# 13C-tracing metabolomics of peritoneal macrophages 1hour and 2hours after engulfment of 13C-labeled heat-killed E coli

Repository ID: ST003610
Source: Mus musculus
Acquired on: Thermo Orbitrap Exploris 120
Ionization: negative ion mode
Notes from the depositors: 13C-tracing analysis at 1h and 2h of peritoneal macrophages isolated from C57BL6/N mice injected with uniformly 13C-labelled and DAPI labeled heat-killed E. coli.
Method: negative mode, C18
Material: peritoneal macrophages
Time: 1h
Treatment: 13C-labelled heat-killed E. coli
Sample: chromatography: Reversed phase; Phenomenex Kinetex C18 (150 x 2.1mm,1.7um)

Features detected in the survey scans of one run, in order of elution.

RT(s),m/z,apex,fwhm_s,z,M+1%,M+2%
171,415.307,1.8e5,2,-,-,-
171,91.816,1.2e5,4,-,-,-
171,366.222,8.8e4,8,-,-,-
171,481.331,6.6e5,79,-,-,-
171,585.360,5.5e5,48,-,-,-
171,499.250,2.1e5,6,-,-,-
171,97.328,1.4e5,2,-,-,-
171,422.151,1.3e5,3,-,-,-
171,529.297,1.2e5,2,-,-,-
171,542.301,8.1e4,2,-,-,-
171,147.959,1.4e5,12,-,-,-
171,389.283,1.3e5,7,-,-,-
171,144.042,9.1e4,5,-,-,-
171,612.386,8.8e4,7,-,-,-
171,365.280,6.2e5,10,-,-,-
171,365.284,3.6e5,11,-,-,-
171,91.317,3.3e5,9,-,-,-
171,389.325,2.9e5,2,-,-,-
171,799.551,1.8e5,4,-,-,-
171,127.341,1.7e5,5,-,-,-
171,389.331,1.7e5,4,-,-,-
171,167.837,1.6e5,2,-,-,-
171,160.868,1.2e5,6,-,-,-
171,631.365,1.1e5,5,-,-,-
171,597.529,9.1e4,4,-,-,-
171,580.362,8.0e4,2,-,-,-
171,277.058,7.9e4,4,-,-,-
172,335.021,1.4e5,9,-,-,-
172,160.911,1.5e5,23,-,-,-
172,313.165,9.4e4,5,-,-,-
172,202.082,7.7e4,3,-,-,-
172,889.581,2.9e5,4,-,-,-
172,267.233,2.2e5,4,-,-,-
172,733.434,1.9e5,7,-,-,-
172,101.024,1.0e5,4,-,-,-
172,762.529,9.4e4,4,-,-,-
172,91.567,7.9e4,9,-,-,-
172,575.249,1.2e5,4,-,-,-
172,89.024,1.1e5,3,-,-,-
173,737.494,1.2e5,3,-,-,-
173,112.015,1.1e5,11,-,-,-
173,723.479,1.6e5,4,-,-,-
173,781.571,1.2e5,7,-,-,-
173,91.816,1.2e5,2,-,-,-
173,685.464,1.1e5,6,2,70,-
173,714.428,1.1e5,9,-,-,-
173,365.234,9.7e4,2,-,-,-
173,114.936,9.7e4,2,-,-,-
173,469.284,9.3e4,3,-,-,-
173,80.975,8.9e4,10,-,-,-
173,395.293,3.5e5,49,1,22,-
173,681.553,2.1e5,13,-,-,-
173,611.329,1.1e5,7,-,-,-
173,178.067,9.3e4,7,-,-,-
174,169.834,1.3e5,10,-,-,-
174,83.025,3.2e5,2,-,-,-
174,513.303,1.0e5,9,-,-,-
174,185.075,9.5e4,4,-,-,-
174,727.548,9.0e4,4,-,-,-
174,844.563,8.7e4,6,-,-,-
174,202.076,7.6e4,2,-,-,-
174,661.560,3.2e5,2,1,55,-
174,899.602,2.6e5,4,-,-,-
174,112.999,1.3e5,5,-,-,-
174,199.007,9.7e4,2,-,-,-
174,278.188,8.0e4,3,-,-,-
174,284.290,1.2e5,2,-,-,-
175,746.514,1.1e5,6,-,-,-
175,673.482,1.0e5,4,-,-,-
175,501.230,8.0e4,1,-,-,-
175,245.103,7.6e4,3,-,-,-
175,91.816,1.0e5,4,-,-,-
175,125.900,9.5e4,5,-,-,-
175,403.325,7.7e4,2,-,-,-
175,91.317,3.2e5,9,-,-,-
175,127.341,1.6e5,2,-,-,-
175,149.995,1.6e5,4,-,-,-
175,255.088,1.0e5,3,-,-,-
175,876.506,9.2e4,4,-,-,-
175,601.355,4.0e5,32,-,-,-
175,790.538,2.3e5,2,1,51,-
175,738.508,1.3e5,7,-,-,-
175,734.436,1.2e5,7,-,-,-
175,396.296,1.2e5,6,-,-,-
175,103.040,1.1e5,4,-,-,-
175,75.009,1.0e5,5,-,-,-
175,448.187,9.0e4,4,-,-,-
175,604.355,8.3e4,2,-,-,-
175,489.265,7.9e4,3,-,-,-
175,89.024,7.5e4,2,-,-,-
176,369.268,6.1e5,6,1,12,-
176,714.508,2.8e5,9,-,-,-
176,834.529,1.9e5,5,-,-,-
176,649.303,1.8e5,2,-,-,-
176,900.605,1.6e5,6,-,-,-
176,845.610,1.1e5,3,-,-,-
176,538.397,1.1e5,15,-,-,-
176,423.145,1.0e5,3,-,-,-
176,353.032,9.9e4,5,-,-,-
176,305.216,8.7e4,9,-,-,-
